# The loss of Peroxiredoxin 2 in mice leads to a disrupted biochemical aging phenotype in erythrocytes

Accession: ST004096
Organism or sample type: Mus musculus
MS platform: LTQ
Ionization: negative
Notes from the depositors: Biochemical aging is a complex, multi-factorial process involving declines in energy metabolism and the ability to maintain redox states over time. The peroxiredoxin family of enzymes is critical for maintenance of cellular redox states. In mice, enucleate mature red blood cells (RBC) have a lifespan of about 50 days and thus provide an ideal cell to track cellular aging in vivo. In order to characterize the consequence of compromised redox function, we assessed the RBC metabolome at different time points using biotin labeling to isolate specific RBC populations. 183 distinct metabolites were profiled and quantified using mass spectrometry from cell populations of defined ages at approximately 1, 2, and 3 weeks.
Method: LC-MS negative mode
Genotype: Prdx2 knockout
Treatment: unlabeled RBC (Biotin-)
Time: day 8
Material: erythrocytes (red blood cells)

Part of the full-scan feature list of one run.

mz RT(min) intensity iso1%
418.0 4.77 4.1e3 44
592.1 4.77 2.8e3 51
314.4 4.77 2.4e3 -
328.4 4.77 2.3e3 -
446.3 4.77 1.9e3 -
345.1 4.77 1.7e3 -
373.5 4.77 1.6e3 -
560.2 4.77 1.3e3 -
348.2 4.77 1.2e3 -
424.5 4.77 1.0e3 -
453.8 4.77 9.8e2 -
266.4 4.78 4.2e3 -
416.5 4.78 1.4e3 -
222.2 4.78 1.1e3 -
597.7 4.78 1.1e3 56
595.1 4.78 9.6e2 -
635.5 4.78 9.4e2 -
437.8 4.78 1.7e3 43
403.7 4.78 1.5e3 -
456.2 4.78 1.5e3 -
387.8 4.78 1.4e3 -
338.2 4.78 1.3e3 -
448.5 4.78 1.2e3 -
564.6 4.78 1.1e3 -
389.5 4.78 1.0e3 -
571.5 4.78 1.0e3 -
535.1 4.78 9.9e2 -
406.4 4.79 1.4e3 -
685.6 4.79 1.4e3 -
399.8 4.79 1.3e3 -
426.7 4.79 1.3e3 -
496.0 4.79 9.9e2 -
650.1 4.79 9.7e2 -
551.6 4.79 9.6e2 -
524.2 4.80 4.5e3 39
310.5 4.80 2.3e3 -
462.3 4.80 1.6e3 -
480.5 4.80 1.3e3 -
684.3 4.80 1.1e3 -
343.9 4.80 1.1e3 -
555.5 4.80 1.1e3 -
516.6 4.80 1.1e3 -
474.2 4.80 9.6e2 -
341.2 4.81 1.5e3 -
456.6 4.81 1.5e3 -
397.5 4.81 1.3e3 -
614.1 4.81 1.2e3 -
562.6 4.81 1.2e3 -
427.0 4.81 1.1e3 -
355.5 4.81 1.1e3 -
447.6 4.81 1.3e3 -
586.0 4.81 1.1e3 -
487.9 4.81 9.7e2 -
502.7 4.81 9.3e2 -
380.0 4.82 7.0e3 30
382.0 4.82 5.1e3 32
441.6 4.82 4.3e3 -
286.7 4.82 2.2e3 -
250.2 4.82 2.1e3 -
396.1 4.82 2.0e3 -
417.0 4.82 1.9e3 -
468.8 4.82 1.7e3 -
484.5 4.82 1.7e3 -
443.9 4.82 1.5e3 -
240.2 4.82 1.4e3 -
475.9 4.82 1.3e3 -
562.1 4.82 1.1e3 -
552.2 4.82 1.0e3 -
242.4 4.83 3.4e3 -
192.2 4.83 2.4e3 -
859.2 4.83 1.4e3 73
375.9 4.83 1.1e3 -
444.7 4.83 1.1e3 -
449.9 4.83 1.0e3 -
349.4 4.83 1.0e3 -
298.4 4.84 2.5e3 -
286.3 4.84 1.9e3 -
407.6 4.84 1.6e3 -
412.4 4.84 1.4e3 -
513.3 4.84 1.1e3 -
385.8 4.84 1.1e3 -
228.2 4.84 4.1e3 -
428.7 4.84 1.4e3 -
263.3 4.84 1.4e3 -
467.2 4.84 1.1e3 -
390.8 4.84 9.7e2 -
266.4 4.85 5.3e3 -
332.4 4.85 2.0e3 -
378.8 4.85 1.7e3 -
608.2 4.85 1.6e3 -
432.4 4.85 1.5e3 -
414.3 4.85 1.2e3 -
586.4 4.85 1.2e3 -
524.8 4.85 1.1e3 -
374.6 4.85 1.1e3 -
238.1 4.86 4.2e3 -
234.2 4.86 1.3e3 -
498.7 4.86 1.3e3 -
448.5 4.86 1.1e3 -
463.9 4.86 1.0e3 -
408.9 4.86 1.0e3 -
538.3 4.86 1.0e3 -
345.5 4.87 1.3e4 19
344.5 4.87 9.1e3 -
334.6 4.87 6.9e3 27
343.5 4.87 6.7e3 -
170.2 4.87 3.3e3 -
392.7 4.87 2.7e3 -
303.5 4.87 2.1e3 -
325.4 4.87 1.9e3 -
366.5 4.87 1.5e3 -
476.2 4.87 1.4e3 -
417.4 4.87 1.3e3 -
453.0 4.87 1.3e3 -
308.3 4.87 1.3e3 -
462.0 4.87 1.2e3 -
565.6 4.87 1.1e3 -
468.4 4.87 1.0e3 -
688.1 4.87 9.3e2 -
342.5 4.88 6.3e3 -
340.5 4.88 3.0e3 -
341.4 4.88 2.8e3 -
328.8 4.88 2.4e3 -
451.3 4.88 1.3e3 -
466.5 4.88 1.1e3 -
337.5 4.88 1.0e3 -
502.3 4.88 2.4e3 -
507.1 4.88 1.8e3 -
408.1 4.88 1.4e3 -
504.6 4.88 1.1e3 -
530.7 4.88 1.1e3 -
106.0 4.89 8.7e3 -
516.3 4.89 3.4e3 -
323.2 4.89 2.4e3 22
493.7 4.89 1.3e3 -
500.2 4.89 1.1e3 -
439.4 4.89 1.1e3 -
764.5 4.89 9.8e2 -
402.1 4.89 9.7e2 -
357.5 4.89 9.5e2 -
377.4 4.89 9.4e2 -
434.3 4.90 2.3e3 -
542.3 4.90 2.1e3 -
386.7 4.90 1.5e3 -
668.5 4.90 1.2e3 -
273.0 4.91 2.0e3 -
338.7 4.91 2.0e3 -
574.7 4.91 1.3e3 -
496.6 4.91 1.3e3 -
304.3 4.91 9.3e2 -
354.9 4.91 1.9e3 -
445.9 4.91 1.5e3 -
446.9 4.91 1.1e3 -
269.3 4.92 9.9e3 -
167.2 4.92 7.6e3 -
685.3 4.92 3.2e3 63
225.1 4.92 3.0e3 -
368.3 4.92 2.5e3 -
232.1 4.92 2.5e3 -
386.3 4.92 2.3e3 -
485.7 4.92 2.3e3 -
472.1 4.92 2.1e3 -
772.1 4.92 2.1e3 -
449.8 4.92 2.0e3 -
531.8 4.92 1.6e3 -
522.6 4.92 1.5e3 -
654.5 4.92 1.4e3 -
369.2 4.92 1.4e3 -
454.7 4.92 1.4e3 -
576.6 4.92 1.2e3 -
633.3 4.92 1.1e3 -
422.4 4.92 1.1e3 -
738.3 4.92 9.4e2 -
312.5 4.93 7.5e3 -
212.2 4.93 5.7e3 -
636.1 4.93 4.9e3 -
138.2 4.93 4.6e3 -
210.1 4.93 3.9e3 -
462.9 4.93 3.7e3 -
353.3 4.93 3.4e3 -
302.1 4.93 3.0e3 -
223.1 4.93 2.8e3 -
807.8 4.93 2.6e3 -
247.1 4.93 2.6e3 -
348.5 4.93 2.5e3 -
323.5 4.93 2.5e3 -
484.7 4.93 2.5e3 -
474.5 4.93 2.4e3 -
216.2 4.93 1.9e3 -
508.9 4.93 1.9e3 -
627.3 4.93 1.7e3 -
443.8 4.93 1.4e3 -
322.5 4.93 1.4e3 -
666.3 4.93 1.3e3 -
591.2 4.93 1.1e3 -
250.8 4.93 1.0e4 -
378.9 4.93 4.6e3 -
287.1 4.93 3.9e3 33
367.4 4.93 3.8e3 -
442.4 4.93 3.7e3 23
372.7 4.93 3.4e3 -
274.1 4.93 3.1e3 -
389.2 4.93 2.9e3 -
414.7 4.93 2.8e3 43
722.0 4.93 2.8e3 -
639.8 4.93 2.5e3 -
425.6 4.93 2.0e3 -
794.0 4.93 1.9e3 -
505.1 4.93 1.9e3 -
532.4 4.93 1.7e3 -
405.1 4.93 1.7e3 -
411.4 4.93 1.7e3 -
447.8 4.93 1.7e3 -
478.2 4.93 1.5e3 -
583.8 4.93 1.3e3 -
262.4 4.93 1.2e3 -
587.6 4.93 9.9e2 -
672.2 4.93 9.8e2 -
250.2 4.94 1.1e4 -
266.3 4.94 6.1e3 -
265.0 4.94 4.8e3 -
329.5 4.94 3.1e3 -
303.1 4.94 3.1e3 -
376.3 4.94 3.1e3 -
321.6 4.94 2.8e3 -
370.6 4.94 2.7e3 -
605.7 4.94 2.7e3 -
607.0 4.94 2.5e3 -
416.9 4.94 2.4e3 -
594.0 4.94 2.1e3 -
437.0 4.94 2.0e3 -
618.2 4.94 1.5e3 -
461.6 4.94 1.5e3 -
465.1 4.94 1.5e3 -
540.1 4.94 1.5e3 -
424.4 4.94 1.4e3 -
491.1 4.94 1.2e3 -
536.3 4.94 1.2e3 -
520.9 4.94 1.1e3 -
242.5 4.95 5.0e3 -
174.4 4.95 3.4e3 -
374.0 4.95 2.5e3 -
795.2 4.95 1.9e3 -
542.9 4.95 1.7e3 -
544.2 4.95 1.5e3 -
412.2 4.95 1.2e3 -
500.6 4.95 1.1e3 -
406.8 4.95 1.1e3 -
421.5 4.95 1.1e3 -
748.0 4.95 9.7e2 -
392.1 4.95 3.0e3 -
846.2 4.95 1.6e3 -
358.5 4.95 1.4e3 -
430.2 4.95 1.3e3 -
921.2 4.95 1.1e3 -
464.3 4.95 1.1e3 -
363.2 4.96 1.8e3 -
732.5 4.96 1.5e3 -
847.9 4.96 1.4e3 -
455.3 4.96 1.4e3 -
479.3 4.96 1.3e3 -
422.9 4.96 1.3e3 -
394.6 4.96 1.2e3 -
549.1 4.96 9.9e2 -
311.2 4.97 1.0e4 -
555.9 4.97 5.6e3 -
413.1 4.97 2.8e3 -
393.5 4.97 1.7e3 -
919.2 4.97 1.5e3 -
264.0 4.97 1.3e3 -
667.3 4.97 1.1e3 -
480.2 4.97 4.8e3 27
524.2 4.97 3.0e3 -
606.0 4.97 2.2e3 -
347.6 4.97 1.4e3 -
510.1 4.97 9.5e2 -
401.9 4.98 1.6e3 -
380.3 4.98 1.3e3 -
469.3 4.98 1.3e3 -
352.4 4.98 1.0e3 -
639.3 4.98 9.8e2 -
456.1 4.99 4.5e3 37
369.8 4.99 1.5e3 -
483.4 4.99 1.4e3 -
388.2 4.99 1.3e3 -
290.2 4.99 1.3e3 -
794.4 4.99 1.2e3 -
526.1 5.00 2.7e3 -
707.7 5.00 1.3e3 -
449.2 5.01 5.0e3 23
653.1 5.01 2.7e3 -
357.1 5.01 1.6e3 -
649.0 5.01 1.2e3 -
821.2 5.01 1.0e3 -
327.3 5.01 6.8e3 -
338.6 5.01 6.4e3 -
204.2 5.01 2.2e3 -
834.1 5.01 1.6e3 -
802.4 5.01 1.4e3 -
296.2 5.01 1.3e3 -
405.4 5.01 1.3e3 -
306.2 5.01 1.1e3 -
266.4 5.02 1.1e4 -
504.2 5.02 2.9e3 -
268.6 5.02 2.9e3 -
398.5 5.02 1.4e3 -
216.2 5.02 1.3e3 -
559.2 5.02 9.9e2 -
456.4 5.02 9.9e2 -
325.1 5.03 5.4e3 -
286.7 5.03 2.8e3 -
486.2 5.03 1.5e3 34
248.2 5.03 2.2e3 -
273.0 5.03 1.9e3 -
396.0 5.03 1.4e3 -
288.3 5.03 1.0e3 -
527.2 5.04 1.4e3 -
490.6 5.04 9.8e2 -
649.3 5.04 9.4e2 -
426.6 5.05 1.8e3 -
583.7 5.05 1.4e3 -
576.4 5.05 9.3e2 -
492.6 5.05 9.3e2 -
261.2 5.06 5.6e3 -
758.2 5.06 2.7e3 35
358.9 5.06 1.8e3 -
451.1 5.06 1.7e3 -
481.2 5.06 1.3e3 -
288.9 5.06 9.6e2 -
808.4 5.06 9.6e2 -
298.4 5.06 7.0e3 -
387.0 5.06 3.6e3 -
390.7 5.06 2.0e3 -
465.4 5.06 1.9e3 -
337.4 5.06 1.7e3 -
389.4 5.06 1.6e3 -
405.2 5.06 1.4e3 -
551.2 5.06 1.1e3 -
267.3 5.07 9.9e3 -
414.0 5.07 5.3e3 -
449.2 5.07 4.9e3 -
510.4 5.07 2.9e3 52
544.1 5.07 2.8e3 -
497.4 5.07 2.7e3 -
460.0 5.07 2.6e3 -
391.1 5.07 2.5e3 -
453.8 5.07 2.4e3 -
684.4 5.07 2.0e3 -
259.2 5.07 1.4e3 -
491.5 5.07 1.3e3 -
662.5 5.07 1.2e3 -
473.2 5.07 1.2e3 -
623.2 5.07 1.2e3 -
698.1 5.07 1.0e3 -
714.2 5.07 1.0e3 -
648.1 5.08 3.8e3 -
391.9 5.08 2.7e3 -
544.4 5.08 2.6e3 -
454.2 5.08 2.2e3 -
412.4 5.08 2.0e3 -
110.2 5.08 1.7e3 -
363.1 5.08 1.6e3 -
499.2 5.08 1.5e3 -
403.9 5.08 1.3e3 -
860.3 5.08 1.3e3 -
603.6 5.08 1.1e3 -
519.6 5.08 1.0e3 -
400.5 5.09 2.2e3 -
436.9 5.09 1.8e3 -
506.1 5.09 1.8e3 -
349.2 5.09 1.6e3 -
455.2 5.09 1.5e3 -
720.0 5.09 1.3e3 -
546.4 5.09 1.3e3 -
466.7 5.09 1.1e3 -
520.4 5.09 1.0e3 -
707.6 5.09 9.5e2 -
330.7 5.09 1.4e4 -
275.0 5.09 5.9e3 19
265.4 5.09 4.9e3 -
385.2 5.09 2.0e3 -
490.3 5.09 1.6e3 -
699.3 5.09 1.1e3 -
273.9 5.10 1.3e4 -
373.6 5.10 2.2e3 -
421.0 5.10 1.6e3 -
458.4 5.10 1.5e3 -
484.5 5.10 1.4e3 -
836.2 5.10 1.4e3 -
288.0 5.10 1.3e3 -
716.2 5.10 1.3e3 -
677.2 5.10 1.1e3 -
344.2 5.11 1.2e4 -
206.3 5.11 1.2e4 -
424.2 5.11 6.0e3 -
348.7 5.11 5.3e3 -
418.3 5.11 4.5e3 -
728.3 5.11 3.8e3 41
440.5 5.11 2.8e3 -
362.2 5.11 2.6e3 -
